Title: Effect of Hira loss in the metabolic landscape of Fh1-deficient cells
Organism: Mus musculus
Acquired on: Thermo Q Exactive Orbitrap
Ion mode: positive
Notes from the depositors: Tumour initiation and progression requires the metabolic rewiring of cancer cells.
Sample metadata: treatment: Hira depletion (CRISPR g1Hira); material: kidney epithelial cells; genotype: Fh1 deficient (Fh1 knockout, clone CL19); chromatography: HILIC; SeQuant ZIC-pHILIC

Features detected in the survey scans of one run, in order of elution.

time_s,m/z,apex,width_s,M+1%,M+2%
1015,624.749,3.1e5,9,-,-
1015,79.990,2.9e5,15,-,-
1015,659.811,2.6e5,6,-,-
1015,759.766,2.1e5,9,-,-
1017,580.812,1.8e6,8,-,-
1017,518.812,1.5e6,8,-,-
1017,664.794,1.2e6,8,-,-
1017,748.776,1.0e6,7,-,-
1017,686.776,9.7e5,7,-,-
1017,458.874,9.5e5,9,-,-
1017,602.794,9.4e5,9,-,-
1017,518.786,8.6e5,8,-,-
1017,374.892,8.5e5,9,-,-
1017,540.794,8.0e5,8,-,-
1017,642.812,7.5e5,8,-,-
1017,624.776,6.3e5,8,-,-
1017,474.848,5.4e5,9,-,-
1017,562.776,5.3e5,10,-,-
1017,346.850,4.5e5,10,-,-
1017,730.740,3.7e5,7,-,-
1017,854.741,3.2e5,7,-,-
1017,556.768,2.9e5,8,-,-
1017,226.910,2.9e5,8,-,-
1017,582.811,2.6e5,7,-,-
1017,230.908,2.5e5,7,-,-
1017,442.836,2.4e5,6,-,-
1017,870.707,2.3e5,15,-,-
1018,558.830,2.0e6,9,9,19
1018,412.848,2.0e6,10,-,-
1018,434.830,1.8e6,9,-,-
1018,478.793,1.7e6,8,-,-
1018,496.830,1.7e6,9,-,-
1018,456.812,1.3e6,9,-,-
1018,240.886,6.1e5,9,-,-
1018,290.910,5.7e5,13,-,-
1018,374.827,5.6e5,7,-,-
1018,472.786,5.0e5,9,-,-
1018,680.768,5.0e5,8,-,-
1018,534.760,4.7e5,7,-,-
1018,764.751,4.4e5,6,-,-
1018,390.866,4.1e5,8,-,-
1018,182.949,3.8e5,24,-,-
1018,414.820,3.5e5,6,-,-
1018,810.775,3.5e5,8,-,-
1018,640.750,3.2e5,6,-,-
1018,600.731,3.1e5,6,-,-
1018,724.731,3.0e5,7,-,-
1018,848.732,2.9e5,7,-,-
1018,246.882,2.8e5,8,-,-
1018,138.919,2.8e5,9,-,-
1018,430.794,2.2e5,7,-,-
1018,520.811,2.2e5,5,-,-
1019,322.832,1.5e6,9,-,-
1019,284.876,1.4e6,9,-,-
1019,388.803,9.9e5,8,-,-
1019,428.796,8.4e5,7,-,-
1019,596.786,7.5e5,9,-,-
1019,122.945,7.1e5,12,-,-
1019,494.767,6.8e5,8,-,-
1019,534.786,5.3e5,8,-,-
1019,702.750,3.8e5,7,-,-
1019,330.864,3.8e5,9,-,-
1019,270.900,3.2e5,8,-,-
1019,786.732,2.8e5,7,-,-
1019,498.828,2.6e5,8,-,-
1019,368.819,2.6e5,7,-,-
1019,578.749,2.4e5,7,-,-
1019,612.760,2.3e5,6,-,-
1019,414.846,2.3e5,8,-,-
1019,662.731,2.1e5,5,-,-
1019,696.742,2.0e5,5,-,-
1019,598.784,2.0e5,5,-,-
1020,366.821,1.3e6,9,-,-
1020,202.892,1.2e6,12,-,-
1020,244.883,1.1e6,9,-,-
1020,80.954,8.6e5,14,-,-
1020,574.804,7.9e5,8,-,-
1020,428.821,7.4e5,9,-,-
1020,344.839,7.1e5,10,-,-
1020,512.804,7.1e5,9,-,-
1020,284.837,6.9e5,8,-,-
1020,96.928,6.9e5,12,-,-
1020,450.804,6.0e5,8,-,-
1020,618.768,3.9e5,7,-,-
1020,324.830,3.6e5,7,-,-
1020,382.795,3.1e5,6,-,-
1020,218.866,3.1e5,9,-,-
1020,242.878,2.9e5,12,-,-
1020,98.984,2.6e5,10,-,-
1020,510.742,2.4e5,6,-,-
1020,404.777,2.3e5,6,-,-
1020,338.806,2.2e5,9,-,-
1020,528.778,2.0e5,7,-,-
1021,298.813,3.8e5,8,-,-
1021,444.770,2.0e5,8,-,-
1021,590.778,2.0e5,7,-,-
1021,286.874,1.9e5,9,-,-
1022,216.868,1.1e6,9,-,-
1022,260.857,4.4e5,10,-,-
1023,243.980,1.5e6,17,5,-
1023,90.091,9.7e5,14,-,-
1023,178.873,6.3e5,10,-,-
1023,180.904,4.5e5,14,-,-
1023,98.983,3.5e5,6,-,-
1023,91.054,2.5e5,58,-,-
1023,196.878,2.5e5,9,-,-
1023,202.886,2.1e5,9,42,-
1023,140.971,2.0e5,8,-,-
1025,272.033,3.5e5,26,-,-
1025,368.958,2.1e5,15,-,-
1025,158.922,2.0e5,13,-,-
1025,220.896,2.0e5,9,-,-
1026,198.923,7.0e5,19,-,-
1026,366.961,5.8e5,15,-,-
1026,364.963,5.5e5,20,-,-
1027,325.177,8.6e5,19,18,-
1029,288.006,3.3e5,14,-,-
1030,143.081,1.3e6,91,-,-
1030,218.186,2.0e5,37,-,-
1032,421.173,1.2e6,23,19,-
1032,232.040,5.5e5,26,-,-
1032,207.124,2.9e5,89,-,-
1032,156.138,2.7e5,137,-,-
1033,124.087,1.9e6,19,8,-
1033,189.113,8.3e5,170,-,-
1034,83.060,2.4e6,22,-,-
1034,88.076,1.6e6,18,-,-
1039,124.087,1.8e6,43,-,-
1039,89.107,3.1e5,60,-,-
1039,139.050,2.3e5,20,-,-
1040,146.980,9.6e5,143,-,-
1048,618.072,2.2e5,22,-,-
1049,74.097,1.4e6,51,-,-
1049,139.050,2.5e5,11,-,-
1051,83.060,2.2e6,15,-,-
1051,166.097,1.6e6,168,10,-
1051,147.168,1.3e6,118,-,-
1051,275.103,7.2e5,162,12,-
1052,144.982,2.0e6,45,-,-
1052,88.076,1.6e6,19,7,-
1052,184.073,1.3e6,178,-,-
1052,147.162,2.2e5,65,-,-
1053,175.119,3.8e5,57,-,-
1054,226.904,2.7e5,31,-,-
1054,406.202,2.2e5,75,-,-
1058,164.930,5.2e5,50,-,-
1059,129.139,1.3e6,115,-,-
1059,224.185,2.2e5,61,-,-
1060,461.138,7.5e5,69,-,-
1062,286.201,2.4e5,137,-,-
1065,358.050,3.5e5,56,-,-
1065,141.113,2.4e5,45,-,-
1065,198.113,2.0e5,47,-,-
1067,618.322,2.4e5,15,-,-
1068,83.060,2.0e6,15,-,-
1068,212.112,3.5e5,45,-,-
1068,300.645,2.5e5,54,-,-
1071,236.073,1.2e6,169,-,-
1071,128.082,3.2e5,129,-,-
1072,147.076,3.3e5,134,-,-
1072,254.994,2.0e5,48,-,-
1073,831.027,4.4e5,8,-,-
1073,247.166,3.6e5,172,-,-
1073,262.907,1.9e5,77,-,-
1075,102.128,1.3e6,74,-,-
1075,212.078,3.5e5,50,-,-
1075,165.113,3.2e5,107,-,-
1077,157.170,6.0e5,149,-,-
1077,130.086,3.3e5,94,-,-
1077,550.707,2.1e5,14,-,-
1078,212.059,2.4e5,14,-,-
1079,118.086,8.4e5,72,-,-
1080,308.091,3.1e5,132,-,-
1080,156.077,3.0e5,62,-,-
1080,190.050,2.0e5,27,-,-
1081,88.076,1.8e6,39,-,-
1081,136.062,3.5e5,141,-,-
1081,360.047,3.3e5,145,-,-
1081,617.947,2.0e5,7,-,-
1083,198.124,3.4e5,154,-,-
1083,100.112,2.6e5,146,-,-
1083,236.081,2.2e5,54,-,-
1084,123.055,7.3e5,104,-,-
1084,445.666,3.2e5,17,-,-
1084,130.050,2.2e5,61,-,-
1084,193.133,2.0e5,123,-,-
1086,340.122,2.3e5,45,-,-
1087,90.091,1.3e6,15,-,-
1087,706.081,2.2e5,9,-,-
1090,157.097,3.3e5,170,-,-
1090,161.092,2.7e5,167,-,-
1090,102.074,2.4e5,72,-,-
1091,212.076,2.2e5,71,-,-
1093,126.055,7.2e5,133,-,-
1093,113.090,3.7e5,155,-,-
1097,124.087,2.0e6,21,-,-
1098,88.076,1.7e6,11,-,-
1098,102.128,1.4e6,12,-,-
1098,158.165,4.1e5,130,-,-
1098,357.252,3.2e5,104,-,-
